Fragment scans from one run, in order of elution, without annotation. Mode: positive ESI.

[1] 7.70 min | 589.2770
89.059 [59]
237.135 [44]
263.127 [45]
302.080 [49]
370.797 [55]
373.905 [63]
436.248 [51]
445.432 [55]
471.134 [56]
488.271 [51]
493.324 [58]
510.348 [53]
510.447 [83]
513.065 [53]
515.026 [51]
521.332 [100]
522.255 [46]
552.272 [52]

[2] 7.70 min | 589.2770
133.087 [57]
166.091 [43]
173.056 [40]
226.204 [74]
289.151 [47]
304.186 [43]
329.133 [58]
338.173 [55]
347.307 [64]
391.049 [39]
439.740 [58]
463.284 [64]
465.114 [49]
491.315 [75]
492.400 [43]
525.267 [100]
529.074 [39]
545.268 [39]

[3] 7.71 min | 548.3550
89.062 [32]
133.086 [98]
161.095 [17]
173.097 [9]
175.110 [53]
177.115 [26]
205.125 [20]
219.137 [44]
219.146 [34]
263.163 [31]
263.176 [22]
265.169 [9]
443.262 [29]
443.280 [14]
444.274 [10]
457.281 [100]
458.286 [18]
513.342 [9]

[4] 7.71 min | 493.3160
133.099 [11]
280.205 [100]
321.113 [12]
433.311 [24]
475.229 [12]
475.269 [22]

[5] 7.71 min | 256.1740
107.091 [18]
140.049 [13]
156.090 [14]
168.087 [12]
171.107 [11]
182.094 [10]
185.124 [100]
186.121 [20]
195.122 [14]
198.107 [14]
199.150 [12]
200.138 [13]
209.122 [13]
212.136 [16]
212.145 [11]
213.151 [41]
227.162 [30]
256.172 [34]

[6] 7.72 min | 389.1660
111.051 [27]
136.086 [81]
137.056 [30]
141.016 [69]
157.071 [53]
157.078 [30]
201.096 [65]
210.051 [54]
217.040 [34]
283.212 [38]
304.124 [38]
312.162 [44]
326.211 [29]
331.190 [100]
343.242 [29]
348.194 [51]
365.691 [31]
371.336 [35]

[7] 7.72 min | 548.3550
87.047 [12]
89.061 [33]
133.064 [13]
133.086 [90]
161.100 [12]
175.101 [11]
175.113 [36]
177.106 [10]
177.116 [31]
205.123 [13]
219.138 [77]
263.165 [37]
413.256 [11]
429.258 [11]
443.266 [22]
457.280 [100]
458.284 [23]
548.351 [12]

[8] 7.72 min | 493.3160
247.064 [11]
275.134 [12]
280.210 [100]
451.282 [11]
453.197 [11]

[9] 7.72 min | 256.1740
91.063 [27]
133.069 [13]
141.082 [18]
170.102 [19]
184.115 [19]
185.112 [25]
185.123 [100]
186.050 [19]
186.124 [16]
186.137 [15]
187.145 [13]
197.114 [14]
198.098 [13]
198.127 [37]
212.147 [30]
228.083 [13]
238.160 [39]
256.174 [34]

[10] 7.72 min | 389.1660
109.104 [100]
130.077 [54]
135.116 [65]
147.112 [67]
157.062 [49]
187.153 [58]
196.111 [98]
225.073 [100]
253.054 [70]
259.065 [81]
265.119 [54]
289.239 [53]
303.206 [51]
331.181 [77]
331.200 [60]
361.195 [56]
365.119 [58]
372.251 [51]

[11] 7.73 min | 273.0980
77.044 [55]
105.033 [100]
143.089 [38]
146.101 [72]
147.088 [69]
151.117 [49]
157.111 [73]
169.101 [56]
176.061 [48]
191.075 [85]
192.093 [39]
199.118 [65]
199.138 [55]
200.142 [39]
218.197 [85]
229.113 [76]
244.115 [47]
245.117 [56]

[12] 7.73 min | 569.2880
159.114 [45]
179.083 [44]
193.126 [42]
255.214 [73]
304.109 [53]
316.260 [87]
353.287 [84]
369.352 [43]
390.791 [60]
403.293 [45]
407.230 [73]
441.220 [43]
445.960 [48]
460.177 [100]
499.355 [60]
529.275 [76]
533.282 [45]
553.301 [51]

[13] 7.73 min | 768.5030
89.064 [20]
133.087 [40]
134.094 [9]
175.102 [11]
175.125 [22]
207.068 [10]
231.183 [8]
275.203 [11]
348.187 [12]
399.201 [8]
407.102 [10]
413.132 [11]
441.277 [10]
751.446 [9]
751.478 [15]
751.506 [18]
752.484 [30]
768.507 [100]

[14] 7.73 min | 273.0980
79.054 [100]
105.037 [75]
109.064 [53]
131.086 [57]
134.103 [44]
139.085 [47]
149.075 [67]
159.111 [60]
171.083 [47]
171.117 [77]
175.142 [59]
191.085 [63]
199.111 [67]
200.115 [52]
225.870 [41]
228.175 [48]
230.193 [55]
244.110 [52]

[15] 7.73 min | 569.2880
103.078 [23]
187.113 [33]
210.148 [23]
221.135 [28]
261.131 [22]
265.112 [57]
306.142 [34]
319.200 [27]
337.177 [21]
471.371 [29]
475.236 [44]
480.340 [23]
483.245 [23]
483.283 [28]
529.223 [26]
534.375 [24]
556.230 [28]
569.281 [100]

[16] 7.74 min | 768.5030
89.064 [10]
133.086 [21]
176.129 [10]
177.114 [23]
205.128 [10]
231.185 [9]
257.179 [8]
257.200 [8]
275.210 [9]
309.199 [14]
397.210 [11]
399.189 [8]
663.421 [9]
695.270 [8]
751.488 [39]
752.502 [14]
757.741 [31]
768.509 [100]

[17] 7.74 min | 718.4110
133.090 [24]
135.110 [14]
185.078 [41]
207.070 [13]
229.106 [25]
259.156 [14]
305.120 [12]
312.175 [11]
313.167 [100]
317.157 [13]
331.176 [21]
352.215 [16]
386.103 [23]
415.108 [17]
415.185 [14]
433.726 [14]
455.138 [12]
701.406 [42]

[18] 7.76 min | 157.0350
103.053 [5]
115.054 [4]
127.055 [39]
128.062 [100]
129.071 [17]
131.047 [4]
131.052 [5]
141.073 [5]

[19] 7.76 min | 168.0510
101.040 [5]
115.056 [4]
127.055 [100]
128.059 [9]
139.056 [22]
140.060 [8]
152.065 [5]
153.072 [13]
154.076 [6]

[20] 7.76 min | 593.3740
89.063 [76]
133.085 [49]
133.097 [48]
175.105 [45]
178.115 [45]
207.064 [53]
219.142 [54]
220.140 [100]
264.168 [42]
320.675 [42]
390.730 [42]
421.190 [75]
440.020 [47]
488.296 [85]
502.307 [80]
513.623 [48]
535.260 [37]
558.378 [50]

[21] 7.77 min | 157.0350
127.055 [29]
128.063 [100]
129.070 [16]
131.050 [7]
131.060 [5]

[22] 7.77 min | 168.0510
115.054 [8]
126.048 [13]
127.055 [100]
128.061 [8]
139.054 [16]
140.064 [6]
141.071 [6]
153.065 [4]
153.072 [14]
154.083 [4]

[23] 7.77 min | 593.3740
89.058 [42]
133.082 [51]
133.092 [54]
134.077 [33]
134.091 [31]
175.113 [23]
176.104 [35]
176.113 [28]
177.114 [22]
201.126 [21]
219.137 [100]
220.147 [64]
264.171 [32]
414.255 [22]
474.279 [34]
487.287 [20]
501.305 [48]
502.313 [76]

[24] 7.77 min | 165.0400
65.010 [24]
83.067 [28]
91.052 [22]
99.012 [40]
99.021 [31]
99.027 [40]
106.080 [21]
108.082 [23]
113.043 [55]
115.053 [100]
121.072 [22]
125.048 [29]
139.046 [35]
139.056 [23]
140.053 [71]
162.058 [22]
163.047 [23]
163.055 [60]

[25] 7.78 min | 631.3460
141.959 [7]
211.109 [10]
259.122 [7]
319.188 [100]
319.204 [36]
320.192 [34]
332.772 [7]
335.165 [11]
336.163 [9]
379.010 [6]
452.659 [5]
471.290 [9]
480.960 [7]
534.227 [6]
556.258 [13]
591.787 [8]
610.868 [6]
631.348 [46]

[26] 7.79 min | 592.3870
89.062 [26]
131.070 [9]
133.087 [80]
175.100 [11]
175.114 [37]
177.114 [43]
205.121 [9]
219.130 [25]
219.143 [44]
220.141 [13]
263.164 [30]
307.196 [12]
473.273 [9]
487.288 [27]
487.305 [11]
501.306 [100]
502.305 [29]
557.368 [13]

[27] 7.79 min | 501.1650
133.067 [13]
133.086 [19]
165.097 [14]
175.109 [12]
211.106 [39]
211.116 [38]
253.128 [100]
271.134 [97]
272.141 [25]
293.113 [41]
313.179 [12]
313.190 [19]
335.163 [23]
335.177 [18]
353.167 [14]
377.280 [12]
378.166 [13]
379.114 [16]

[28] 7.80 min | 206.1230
77.039 [21]
77.045 [11]
84.962 [11]
91.059 [16]
94.063 [75]
94.070 [100]
95.067 [12]
103.054 [6]
105.076 [10]
121.025 [14]
124.088 [7]
128.062 [9]
136.127 [7]
148.089 [7]
149.023 [17]
150.090 [6]
156.094 [8]
178.073 [9]

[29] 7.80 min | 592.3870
89.060 [32]
131.071 [17]
133.067 [13]
133.086 [65]
175.112 [19]
177.110 [18]
177.121 [17]
205.125 [12]
219.138 [46]
221.142 [9]
263.166 [21]
275.206 [10]
473.272 [16]
487.282 [14]
501.308 [100]
502.311 [13]
557.372 [22]
592.395 [23]

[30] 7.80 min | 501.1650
89.061 [13]
211.105 [47]
211.118 [63]
212.115 [17]
212.130 [13]
232.114 [13]
253.120 [16]
254.120 [16]
257.181 [13]
271.135 [100]
272.137 [27]
293.123 [49]
313.176 [20]
335.167 [34]
371.266 [13]
384.266 [13]
398.221 [19]
483.856 [14]

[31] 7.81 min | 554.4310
105.076 [21]
166.122 [36]
265.232 [40]
265.242 [21]
266.212 [27]
283.245 [44]
284.238 [26]
292.234 [19]
301.251 [32]
349.749 [27]
352.343 [67]
353.315 [100]
370.359 [27]
393.325 [30]
448.355 [18]
527.264 [22]
536.446 [56]
537.459 [42]

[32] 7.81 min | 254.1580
94.074 [37]
117.072 [41]
157.098 [45]
168.079 [41]
170.105 [37]
171.110 [46]
172.074 [43]
175.126 [94]
182.103 [100]
184.116 [61]
185.122 [57]
204.188 [37]
225.158 [36]
227.102 [47]
237.182 [43]
238.162 [58]
239.133 [65]
254.158 [100]

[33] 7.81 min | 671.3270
295.147 [6]
399.200 [100]
399.247 [7]
400.202 [10]
526.467 [5]
585.328 [7]
597.935 [6]
654.317 [4]

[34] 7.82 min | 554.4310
166.127 [66]
229.053 [38]
253.234 [81]
266.238 [27]
283.240 [34]
310.258 [23]
353.309 [100]
353.323 [52]
454.124 [28]
476.802 [28]
482.346 [30]
492.431 [26]
514.095 [38]
519.300 [27]
536.443 [66]
537.267 [23]
537.377 [27]
537.446 [23]

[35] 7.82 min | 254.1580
81.072 [20]
109.104 [17]
123.117 [34]
130.083 [16]
135.115 [18]
171.109 [33]
172.075 [26]
181.094 [27]
186.090 [18]
196.117 [25]
205.197 [18]
210.131 [38]
211.174 [19]
227.162 [24]
238.125 [24]
239.133 [24]
240.114 [36]
254.160 [100]

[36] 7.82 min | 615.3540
103.041 [64]
131.079 [22]
133.089 [30]
175.104 [28]
187.117 [30]
207.119 [22]
220.143 [33]
237.157 [31]
275.221 [34]
295.145 [17]
327.089 [21]
331.201 [21]
416.243 [20]
434.285 [42]
468.213 [23]
575.331 [21]
578.306 [17]
615.359 [100]

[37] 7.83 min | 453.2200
165.088 [12]
171.121 [26]
210.183 [20]
221.119 [17]
221.144 [15]
227.214 [12]
240.166 [14]
279.074 [13]
289.108 [100]
289.123 [88]
290.125 [14]
317.215 [16]
336.244 [13]
376.281 [14]
410.233 [15]
421.220 [24]
435.245 [15]
436.242 [12]

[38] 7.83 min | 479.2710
107.084 [45]
197.085 [66]
236.136 [45]
238.127 [93]
263.175 [87]
303.130 [50]
369.773 [47]
380.252 [43]
382.150 [43]
389.077 [45]
402.215 [43]
418.267 [47]
427.257 [54]
439.215 [53]
461.241 [92]
461.265 [58]
461.353 [100]
462.269 [48]

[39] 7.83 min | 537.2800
123.124 [24]
210.157 [39]
242.134 [34]
261.128 [24]
269.073 [21]
295.132 [36]
299.084 [22]
299.214 [25]
318.235 [34]
321.163 [31]
348.039 [22]
357.221 [27]
393.211 [23]
405.248 [32]
431.257 [41]
469.303 [28]
519.312 [100]
520.286 [66]

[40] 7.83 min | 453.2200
89.067 [8]
99.085 [7]
114.100 [14]
133.068 [14]
189.163 [6]
210.184 [9]
210.199 [6]
268.102 [6]
289.118 [100]
303.121 [11]
305.145 [6]
319.112 [6]
339.238 [7]
339.724 [6]
343.276 [6]
413.232 [6]
425.151 [7]
436.345 [6]

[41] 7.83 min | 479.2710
81.070 [25]
150.058 [23]
153.130 [22]
177.090 [31]
177.167 [19]
233.202 [36]
235.096 [21]
241.168 [26]
241.201 [20]
317.233 [37]
331.222 [22]
339.172 [18]
366.210 [23]
382.706 [23]
409.252 [27]
417.299 [19]
461.259 [100]
462.243 [23]

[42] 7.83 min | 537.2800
121.065 [7]
190.094 [8]
211.149 [11]
219.142 [8]
267.132 [12]
283.120 [8]
285.180 [8]
314.063 [8]
383.304 [7]
392.257 [9]
403.256 [10]
421.204 [10]
447.305 [8]
463.222 [11]
488.276 [10]
493.180 [9]
497.282 [20]
537.274 [100]

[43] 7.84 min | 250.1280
145.067 [4]
151.038 [4]
162.055 [4]
163.055 [7]
163.066 [7]
193.108 [4]
207.095 [4]
208.112 [60]
208.127 [13]
209.112 [5]
209.123 [4]
220.115 [17]
221.121 [100]
222.123 [27]
234.125 [8]
234.138 [5]
235.136 [42]

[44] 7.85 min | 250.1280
91.058 [7]
93.078 [4]
163.059 [6]
189.071 [4]
208.113 [47]
209.119 [8]
220.118 [13]
221.120 [100]
221.135 [13]
222.129 [20]
234.125 [8]
235.136 [23]
235.146 [11]
236.141 [8]

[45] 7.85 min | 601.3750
128.081 [18]
133.083 [48]
133.091 [27]
133.114 [19]
175.114 [25]
201.124 [13]
205.136 [13]
219.139 [100]
221.138 [18]
245.156 [13]
329.133 [17]
329.147 [19]
333.223 [24]
413.203 [17]
454.134 [12]
521.313 [17]
583.340 [19]
585.233 [16]

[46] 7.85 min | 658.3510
149.117 [45]
153.081 [100]
171.105 [42]
253.133 [51]
287.173 [48]
302.181 [58]
329.143 [58]
415.283 [54]
425.846 [98]
468.240 [63]
489.345 [46]
505.372 [49]
518.801 [62]
578.437 [55]
591.811 [55]
597.311 [57]
599.345 [46]
623.411 [77]

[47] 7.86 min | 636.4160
89.058 [21]
89.065 [13]
131.074 [19]
133.071 [13]
133.083 [17]
133.091 [30]
134.091 [14]
175.100 [27]
175.119 [11]
177.115 [21]
219.140 [33]
263.166 [16]
517.302 [20]
531.328 [30]
545.339 [100]
546.331 [16]
546.350 [12]
601.397 [38]

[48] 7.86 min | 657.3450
103.041 [5]
210.126 [7]
211.145 [8]
259.165 [6]
320.232 [8]
363.254 [5]
378.230 [5]
443.277 [6]
479.295 [12]
493.191 [6]
543.310 [6]
577.277 [7]
617.298 [9]
639.272 [6]
639.450 [9]
640.382 [6]
647.847 [8]
657.350 [100]

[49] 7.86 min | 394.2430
111.009 [6]
115.033 [7]
129.019 [24]
139.002 [13]
157.016 [9]
161.131 [7]
167.121 [7]
173.134 [9]
185.075 [6]
185.087 [8]
211.064 [7]
213.048 [6]
276.117 [6]
335.172 [12]
336.158 [6]
353.174 [100]
354.171 [12]
354.185 [16]

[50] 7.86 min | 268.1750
93.072 [21]
157.106 [21]
185.123 [21]
187.137 [19]
197.105 [26]
209.115 [19]
211.135 [66]
212.100 [21]
224.134 [24]
224.150 [100]
225.151 [19]
226.161 [26]
238.157 [35]
239.172 [35]
240.175 [28]
253.179 [20]
254.135 [25]
268.173 [47]

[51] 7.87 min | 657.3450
76.045 [4]
87.049 [4]
114.097 [5]
151.075 [3]
178.088 [4]
209.112 [4]
223.135 [6]
241.125 [4]
265.110 [3]
332.181 [4]
362.130 [5]
409.277 [4]
559.153 [4]
591.344 [4]
623.197 [4]
623.243 [7]
650.232 [6]
657.355 [100]

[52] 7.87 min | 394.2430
95.093 [7]
129.020 [38]
139.006 [13]
183.068 [17]
185.076 [7]
199.105 [7]
267.130 [8]
268.140 [7]
280.212 [6]
288.164 [14]
291.164 [7]
299.163 [9]
305.145 [7]
307.123 [6]
313.122 [9]
349.135 [10]
353.173 [100]
354.189 [9]

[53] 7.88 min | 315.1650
117.067 [40]
117.075 [39]
143.085 [69]
145.104 [89]
156.098 [37]
159.117 [38]
169.100 [36]
171.116 [43]
183.125 [37]
189.088 [57]
203.100 [41]
203.109 [50]
215.103 [76]
229.120 [51]
241.122 [44]
297.180 [56]
297.189 [100]
298.190 [50]

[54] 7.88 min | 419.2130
53.001 [27]
126.068 [24]
139.099 [40]
142.065 [100]
155.068 [61]
158.081 [25]
171.061 [73]
201.138 [35]
213.122 [31]
258.907 [24]
291.155 [82]
315.289 [45]
332.198 [40]
334.174 [32]
335.849 [31]
346.175 [39]
379.204 [24]
419.209 [66]

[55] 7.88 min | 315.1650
105.071 [32]
129.070 [33]
130.079 [31]
131.085 [63]
143.089 [56]
145.069 [29]
157.102 [57]
171.120 [37]
183.117 [32]
183.128 [41]
189.131 [28]
197.130 [28]
203.116 [47]
211.118 [33]
215.112 [94]
229.127 [68]
297.185 [100]
297.197 [31]

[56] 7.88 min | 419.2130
105.072 [47]
107.008 [61]
109.098 [43]
127.048 [43]
142.060 [49]
142.067 [39]
185.083 [41]
201.136 [66]
213.208 [60]
276.134 [56]
277.101 [48]
296.087 [53]
314.890 [100]
334.180 [55]
359.176 [70]
375.283 [53]
383.254 [45]
385.312 [53]

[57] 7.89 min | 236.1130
206.095 [6]
207.104 [5]
208.110 [8]
220.117 [5]
221.121 [100]
222.130 [6]
234.127 [4]
236.111 [5]

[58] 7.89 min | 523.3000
113.102 [43]
139.035 [47]
149.030 [37]
156.145 [40]
184.105 [37]
189.128 [53]
190.073 [37]
190.095 [47]
251.182 [100]
267.116 [34]
294.193 [33]
322.310 [41]
325.165 [48]
353.176 [93]
377.180 [48]
461.521 [38]
463.120 [46]
505.273 [60]

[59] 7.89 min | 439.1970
107.059 [8]
161.133 [9]
176.015 [14]
199.154 [10]
233.088 [9]
267.127 [7]
288.149 [9]
295.196 [13]
315.139 [10]
315.190 [7]
327.144 [10]
343.134 [8]
356.842 [8]
363.157 [10]
381.128 [9]
393.238 [11]
399.199 [100]
399.212 [26]

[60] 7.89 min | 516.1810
308.130 [100]
309.130 [7]
393.161 [5]
476.158 [7]
476.178 [6]

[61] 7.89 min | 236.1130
165.072 [5]
206.097 [7]
208.112 [9]
221.120 [100]
222.122 [9]

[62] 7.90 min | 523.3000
133.104 [3]
147.124 [3]
203.071 [3]
203.188 [2]
265.113 [4]
305.103 [2]
305.181 [3]
320.170 [4]
385.275 [3]
399.294 [4]
413.358 [3]
462.156 [4]
488.257 [3]
492.268 [2]
505.285 [7]
505.334 [4]
506.289 [4]
523.300 [100]

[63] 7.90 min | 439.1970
107.079 [13]
149.022 [19]
157.071 [13]
172.175 [30]
173.137 [9]
187.156 [11]
206.150 [10]
241.202 [9]
245.153 [12]
281.215 [10]
328.154 [8]
340.124 [10]
393.273 [9]
399.158 [13]
399.199 [100]
399.220 [10]
409.149 [12]
439.194 [13]

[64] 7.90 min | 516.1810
161.066 [7]
203.064 [7]
223.138 [11]
232.067 [6]
276.102 [6]
300.172 [10]
308.128 [100]
308.144 [18]
309.132 [35]
338.148 [18]
341.246 [6]
361.205 [12]
365.217 [6]
429.310 [12]
476.164 [10]
476.176 [23]
476.286 [6]
498.279 [7]

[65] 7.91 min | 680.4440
89.062 [28]
133.088 [74]
134.098 [13]
175.104 [12]
177.112 [34]
219.137 [28]
263.162 [20]
321.150 [13]
341.253 [14]
575.344 [17]
575.367 [21]
576.339 [11]
589.361 [100]
590.379 [24]
645.424 [45]
645.444 [12]
663.877 [13]
680.449 [87]

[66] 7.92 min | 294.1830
79.062 [41]
95.089 [14]
107.096 [18]
121.108 [19]
137.063 [29]
148.114 [18]
157.106 [29]
161.094 [15]
175.109 [34]
175.119 [27]
203.108 [100]
209.095 [88]
211.113 [15]
211.126 [32]
221.145 [14]
235.125 [15]
236.155 [22]
250.159 [18]

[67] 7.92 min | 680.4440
177.109 [52]
179.120 [100]
201.133 [39]
275.209 [61]
287.160 [47]
293.156 [44]
318.045 [50]
326.204 [56]
383.202 [42]
409.193 [72]
450.275 [61]
534.216 [42]
561.331 [78]
568.860 [45]
575.347 [40]
589.351 [67]
589.371 [43]
617.379 [47]

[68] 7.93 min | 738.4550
103.038 [15]
175.111 [6]
219.140 [8]
235.119 [6]
235.128 [4]
249.155 [6]
263.173 [7]
275.192 [4]
279.147 [7]
565.748 [8]
569.200 [6]
619.326 [8]
633.356 [9]
633.373 [7]
634.312 [5]
634.355 [7]
647.369 [13]
738.463 [100]

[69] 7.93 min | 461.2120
91.054 [41]
107.086 [71]
191.109 [58]
201.093 [53]
210.109 [43]
225.094 [100]
228.164 [34]
238.155 [54]
271.072 [36]
276.174 [33]
294.176 [40]
317.210 [39]
323.194 [46]
414.229 [42]
415.219 [40]
425.234 [38]
443.239 [47]
444.277 [43]

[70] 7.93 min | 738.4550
87.048 [7]
103.039 [14]
133.091 [10]
147.064 [6]
175.101 [7]
205.123 [5]
207.119 [8]
217.122 [5]
219.140 [13]
235.125 [8]
263.162 [8]
276.213 [6]
295.182 [6]
321.144 [6]
539.251 [13]
589.577 [11]
647.367 [23]
738.466 [100]

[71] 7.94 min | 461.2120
121.065 [82]
151.149 [58]
175.112 [62]
195.108 [89]
209.043 [63]
212.139 [63]
275.138 [77]
280.141 [55]
289.213 [71]
298.197 [71]
317.218 [88]
347.232 [55]
363.315 [58]
373.243 [62]
387.156 [100]
407.265 [57]
429.394 [55]
444.248 [72]

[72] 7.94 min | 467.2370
101.063 [57]
101.071 [38]
231.092 [34]
245.142 [35]
255.093 [58]
266.120 [41]
269.163 [40]
271.121 [39]
275.152 [36]
277.151 [100]
280.089 [35]
301.130 [50]
302.146 [39]
389.150 [88]
409.236 [50]
416.418 [36]
417.255 [36]
424.807 [69]

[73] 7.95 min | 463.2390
123.944 [36]
145.101 [40]
167.108 [48]
186.083 [46]
294.139 [41]
301.129 [56]
301.214 [56]
305.196 [46]
307.156 [49]
317.181 [35]
319.193 [44]
345.262 [40]
378.208 [52]
404.192 [100]
423.214 [78]
423.236 [52]
423.321 [38]
446.271 [37]

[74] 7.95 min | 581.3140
89.060 [73]
99.043 [59]
131.071 [42]
167.150 [49]
207.061 [48]
255.082 [42]
259.142 [39]
361.155 [59]
367.121 [51]
385.173 [100]
418.719 [52]
480.319 [46]
497.220 [46]
498.199 [59]
519.334 [65]
519.387 [54]
531.313 [39]
539.251 [99]

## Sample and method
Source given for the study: cover crops
Study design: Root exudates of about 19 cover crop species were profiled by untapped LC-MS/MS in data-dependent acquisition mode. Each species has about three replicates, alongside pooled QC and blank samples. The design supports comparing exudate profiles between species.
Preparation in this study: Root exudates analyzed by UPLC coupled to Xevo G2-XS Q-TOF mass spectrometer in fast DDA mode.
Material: root exudate
Project: CoverCrop RootExudates LCMS/MS DDA
